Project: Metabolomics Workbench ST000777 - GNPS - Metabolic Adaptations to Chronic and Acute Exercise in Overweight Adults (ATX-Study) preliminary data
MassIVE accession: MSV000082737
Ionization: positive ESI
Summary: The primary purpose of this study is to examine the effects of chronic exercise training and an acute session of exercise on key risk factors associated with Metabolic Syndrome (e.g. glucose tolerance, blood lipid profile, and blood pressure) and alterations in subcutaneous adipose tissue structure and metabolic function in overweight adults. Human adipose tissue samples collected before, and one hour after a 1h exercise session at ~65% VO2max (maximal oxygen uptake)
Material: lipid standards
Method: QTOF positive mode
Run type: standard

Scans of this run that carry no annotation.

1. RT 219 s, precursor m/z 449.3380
449.3376 1000; 59.0636 312

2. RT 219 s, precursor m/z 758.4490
758.4491 1000; 88.1123 130; 281.0406 124; 415.0283 100; 341.0224 68; 147.0679 60; 221.0875 18

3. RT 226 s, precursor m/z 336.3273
336.3301 1000; 319.3023 547; 301.2839 290; 219.2076 156; 151.1057 41; 123.1113 37; 67.0557 23

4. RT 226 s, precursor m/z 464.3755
464.3786 1000; 74.0971 241; 343.0128 190; 74.1045 35

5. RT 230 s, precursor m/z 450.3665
59.0633 1000; 341.0556 393; 60.0832 156; 266.9958 155; 60.0637 142; 281.0529 139; 391.2851 82; 88.1122 44

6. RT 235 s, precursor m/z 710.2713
710.2749 1000; 537.0144 253; 100.1129 116; 599.0284 94; 135.0634 45

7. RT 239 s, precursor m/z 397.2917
397.2900 1000; 256.9630 204; 285.1729 135; 276.9516 133; 173.0425 126; 155.0301 119; 216.9478 70; 276.9322 66; 88.1144 45; 338.9664 29; 59.0625 24

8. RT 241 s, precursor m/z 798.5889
391.2846 1000; 149.0224 191; 798.5909 191; 279.1629 58; 167.0326 57

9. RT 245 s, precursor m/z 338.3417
338.3430 1000; 256.2677 799; 255.1388 372; 256.2527 224; 278.0003 207

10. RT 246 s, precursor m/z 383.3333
383.3331 1000; 322.9901 605; 130.9337 322; 260.9669 303; 172.9842 216; 339.0198 173; 174.9221 62

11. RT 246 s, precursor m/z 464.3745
355.0656 1000; 281.0519 932; 447.1019 427; 223.0638 302; 357.0938 287; 341.0069 280; 74.1026 87; 74.0965 44

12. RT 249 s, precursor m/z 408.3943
149.0230 1000; 391.2848 636; 167.0335 130; 279.1594 108

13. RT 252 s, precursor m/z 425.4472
88.1135 1000; 425.4475 661; 408.3437 361; 239.1473 253; 327.2924 229; 240.1558 208; 407.2512 180; 59.0629 177; 338.2009 164; 244.9167 93; 155.0071 93; 407.2718 90; 102.1286 75; 149.0245 73; 304.9702 52

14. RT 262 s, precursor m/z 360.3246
360.3234 1000; 163.0754 379; 343.1541 114; 105.0337 93; 343.1113 52; 88.1125 33; 325.1105 27; 343.0876 25

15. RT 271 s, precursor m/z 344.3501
344.3504 1000; 327.0784 782; 327.0065 346; 174.9919 155; 250.9996 154; 327.2015 137; 98.9840 130; 152.0613 64; 168.0494 42; 133.0870 39; 215.0206 38

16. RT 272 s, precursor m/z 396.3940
396.3886 1000; 59.0640 494

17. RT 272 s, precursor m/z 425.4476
88.1136 1000; 244.9222 155; 425.4536 153; 88.0810 93; 338.1771 46; 327.2922 45

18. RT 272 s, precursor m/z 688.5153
688.5202 1000; 503.3041 183; 89.0601 8

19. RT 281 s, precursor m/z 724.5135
724.5055 1000; 644.4916 707; 100.1150 279; 197.0797 261; 707.1746 247

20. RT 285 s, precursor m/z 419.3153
419.3201 1000; 127.1514 367; 149.0225 227; 275.1662 193; 57.0720 176; 322.9533 125; 85.1046 43

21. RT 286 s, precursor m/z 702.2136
702.2145 1000; 355.0695 529; 371.1008 465; 429.0879 376; 445.1176 347; 341.0186 228; 281.0506 166; 266.9997 106; 223.0635 101; 667.1716 94; 297.0812 78; 207.0307 63; 519.1486 45; 315.0865 40; 73.0488 29

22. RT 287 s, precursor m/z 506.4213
506.4229 1000; 88.1115 548; 386.0012 61; 251.1326 49; 116.1451 33

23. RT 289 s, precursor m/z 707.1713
707.1721 1000; 520.8166 36

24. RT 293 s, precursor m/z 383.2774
339.0055 1000; 322.9935 871; 130.9321 477; 383.2743 437; 218.9120 431; 256.9755 311; 234.9744 297; 172.9831 255; 88.1105 218; 322.9548 209; 174.9191 205; 260.9059 188; 236.9363 179; 112.9217 175; 260.9559 157; 339.0375 143; 278.9618 130; 278.9853 130

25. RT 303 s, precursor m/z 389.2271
389.2288 1000; 345.0265 242; 263.0176 200; 372.3098 106; 59.0631 79; 178.9518 55; 328.9935 50; 345.0049 25; 302.9727 24

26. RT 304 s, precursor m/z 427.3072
323.0350 1000; 366.9730 603; 427.3126 400; 322.9543 391; 344.9843 314; 306.9421 254; 306.9003 212; 304.9328 169; 88.1137 159; 218.9834 143; 315.1881 129; 306.9955 127; 262.9085 118; 307.0165 85; 262.9966 78; 93.0724 70; 100.1103 48

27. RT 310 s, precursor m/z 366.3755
279.0922 1000; 88.1127 282; 366.3747 206; 201.0468 104; 284.2969 73; 349.2992 60; 306.1732 44

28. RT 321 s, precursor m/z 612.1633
612.1606 1000; 281.0511 711; 355.0707 626; 297.0815 348; 223.0634 188; 595.1251 128; 207.0305 108; 371.0985 103; 266.9985 90; 595.1446 86; 299.0665 78; 373.0780 57; 265.0191 35; 447.9019 30

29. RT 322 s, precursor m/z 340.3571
340.3578 1000; 211.0966 104; 102.1296 33; 323.2144 28; 73.0296 27; 113.1337 26; 298.1763 23; 57.0713 17; 98.9789 16; 171.0725 14; 103.0366 11; 280.0822 10; 102.0912 6; 100.1143 6; 171.0858 6; 145.0867 6; 305.2558 5

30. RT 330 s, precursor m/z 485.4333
485.4358 1000; 59.0627 236; 59.0690 45

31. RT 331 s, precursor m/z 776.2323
776.2328 1000; 371.1012 326; 355.0691 275; 429.0872 180; 445.1166 169; 281.0509 129; 503.1086 127; 341.0160 125; 741.1959 105; 266.9976 45; 297.0890 44; 519.1403 36; 223.0686 35; 389.1097 30; 415.0332 23; 297.0760 16; 149.0435 15

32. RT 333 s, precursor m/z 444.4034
427.3814 1000; 427.3053 940; 315.1825 686; 185.1160 475; 444.4065 297; 315.2536 137; 133.0855 114; 297.2409 107; 233.1928 101; 165.0912 95; 277.2179 88; 203.1295 86; 209.1175 78; 371.2317 63; 121.1025 54; 147.0745 54; 89.0612 51; 121.0691 44

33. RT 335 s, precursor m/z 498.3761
372.9700 1000; 344.9395 456; 463.1212 170; 385.0105 138; 481.3903 96; 498.3754 88; 88.1127 74; 463.3783 66; 399.2415 53; 413.2579 45

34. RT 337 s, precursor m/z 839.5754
579.5347 1000; 839.5764 161; 822.5484 106

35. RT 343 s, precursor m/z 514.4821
514.4823 1000; 88.1125 552; 413.2614 402

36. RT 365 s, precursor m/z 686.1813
686.1833 1000; 355.0704 701; 371.1038 402; 281.0523 292; 429.0864 102; 223.0647 88; 297.0820 81; 266.9964 75; 341.0217 59; 207.0312 53; 373.0764 39; 669.1646 32; 447.1073 29

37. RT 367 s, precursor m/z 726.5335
726.5242 1000; 681.4810 427; 119.0829 148; 59.0668 44; 335.1211 26

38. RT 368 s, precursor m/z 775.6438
717.5904 1000; 184.0731 219; 775.6426 188

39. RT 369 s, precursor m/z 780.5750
780.5817 1000; 739.5740 243; 681.4554 58; 579.5441 54; 100.1081 22; 119.0901 16

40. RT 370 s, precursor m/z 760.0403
760.0402 1000; 579.5295 606; 716.5330 160; 579.5623 103; 184.0709 35

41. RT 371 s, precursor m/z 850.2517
850.2510 1000; 355.0704 299; 371.1007 199; 445.1200 159; 815.2018 95; 281.0517 85; 341.0184 82; 429.0825 73; 790.4844 64; 266.9996 57; 297.0850 35; 223.0615 30; 503.0923 29; 718.5822 24; 389.1126 20; 815.2359 20; 326.9716 17; 463.1268 17

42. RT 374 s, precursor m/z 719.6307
184.0736 1000; 185.0767 316; 186.0782 129; 701.5864 42

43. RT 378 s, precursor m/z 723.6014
723.5976 1000; 664.5251 277; 540.5356 151; 510.5210 16

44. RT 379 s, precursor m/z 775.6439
717.5886 1000; 775.6381 189; 184.0726 185; 715.4517 46

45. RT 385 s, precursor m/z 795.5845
579.5358 1000; 778.5607 193; 795.5848 142

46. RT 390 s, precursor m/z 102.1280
102.1295 1000; 60.0469 292; 60.0831 222; 58.0682 16

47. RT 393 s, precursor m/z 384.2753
255.1262 1000; 227.1222 768; 288.9262 371; 191.9871 242; 73.0294 124

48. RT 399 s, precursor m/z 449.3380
449.3384 1000; 59.0629 200

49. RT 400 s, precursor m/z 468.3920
283.1720 1000; 451.3580 246; 177.1093 176

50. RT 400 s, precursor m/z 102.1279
102.1301 1000; 60.0474 207; 60.0849 194

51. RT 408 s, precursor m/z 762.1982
762.1989 1000; 371.0997 326; 357.0685 291; 355.0672 259; 373.0865 194; 372.1043 192; 431.0742 143; 281.0413 131; 431.0959 128; 373.1063 114; 356.0674 85; 184.0739 77; 282.0576 76; 223.0560 71; 430.0940 59; 207.0296 41; 267.0044 35; 429.0789 29

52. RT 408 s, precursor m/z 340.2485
102.1264 1000; 211.0955 958; 113.1325 526; 88.1109 310

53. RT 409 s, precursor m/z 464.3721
464.3681 1000; 74.0977 471; 223.0699 142; 447.1136 101; 207.0338 68; 88.1129 67

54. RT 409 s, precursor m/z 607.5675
607.5728 1000; 495.2653 213; 551.3108 72; 217.0962 61; 217.1118 45

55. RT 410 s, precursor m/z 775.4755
715.4614 1000; 445.1986 193; 775.4851 186

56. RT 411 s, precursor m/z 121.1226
61.0683 1000; 121.1247 549; 65.0430 108; 103.1083 68; 79.0804 53

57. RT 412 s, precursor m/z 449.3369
449.3412 1000; 59.0642 287

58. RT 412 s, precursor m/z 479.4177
88.1129 1000; 89.1149 220

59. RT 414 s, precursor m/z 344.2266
327.0061 1000; 327.0810 910; 250.9986 335; 98.9837 280; 174.9895 208; 153.0707 71; 251.0150 68

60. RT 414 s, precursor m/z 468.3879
468.3910 1000; 283.1729 309; 451.3586 217; 263.0238 66; 129.0522 46

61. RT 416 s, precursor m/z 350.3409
350.3439 1000; 332.9919 79; 267.1207 65; 88.1128 56; 220.9634 45; 112.0747 39; 221.0946 30; 176.9886 27; 125.0708 11; 98.9828 10

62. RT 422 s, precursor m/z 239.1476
197.0982 1000; 163.0709 399; 105.0327 256; 127.0461 225; 84.0835 218; 80.9461 135; 163.0858 64

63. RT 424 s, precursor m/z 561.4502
561.4480 1000; 291.1600 51; 57.0722 22

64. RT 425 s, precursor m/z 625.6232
625.6238 1000; 534.5231 635; 552.5284 208; 74.0983 185; 264.2679 131; 552.5500 45

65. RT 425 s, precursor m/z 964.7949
574.5171 1000; 964.7974 405; 413.2675 190

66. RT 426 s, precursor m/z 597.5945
534.5229 1000; 552.5312 375; 264.2694 308; 597.5875 116; 520.4810 109; 548.4764 99; 516.5209 78; 264.2819 69

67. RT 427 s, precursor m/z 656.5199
574.5140 1000; 656.5240 190; 591.3749 171; 615.4613 58; 309.0421 55

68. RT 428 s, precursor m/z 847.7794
847.7791 1000; 572.0103 284; 571.5073 219; 264.2725 59; 542.4515 51; 534.5269 40; 579.5342 32

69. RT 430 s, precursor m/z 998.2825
998.2908 1000; 355.0709 215; 371.1012 203; 429.0883 143; 445.1212 128; 963.2592 111; 341.0203 84; 503.1077 83; 281.0512 73; 267.0000 29; 519.1421 25; 221.0872 16; 415.0394 13; 223.0627 13; 947.2328 12; 297.0826 12

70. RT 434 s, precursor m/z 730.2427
730.2413 1000; 237.0794 664; 580.5384 373; 721.5591 201; 681.2081 147; 207.0704 40

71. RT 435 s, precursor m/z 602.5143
602.5226 1000; 88.1130 390; 88.0765 97; 88.1197 73

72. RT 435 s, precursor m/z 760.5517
760.5522 1000; 579.5409 247; 184.0706 28

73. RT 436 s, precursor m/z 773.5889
762.6038 1000; 773.5859 335; 725.4899 162; 763.6202 125; 762.6456 125

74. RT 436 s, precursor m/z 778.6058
778.6033 1000; 579.5364 526; 720.5452 212; 720.5791 70
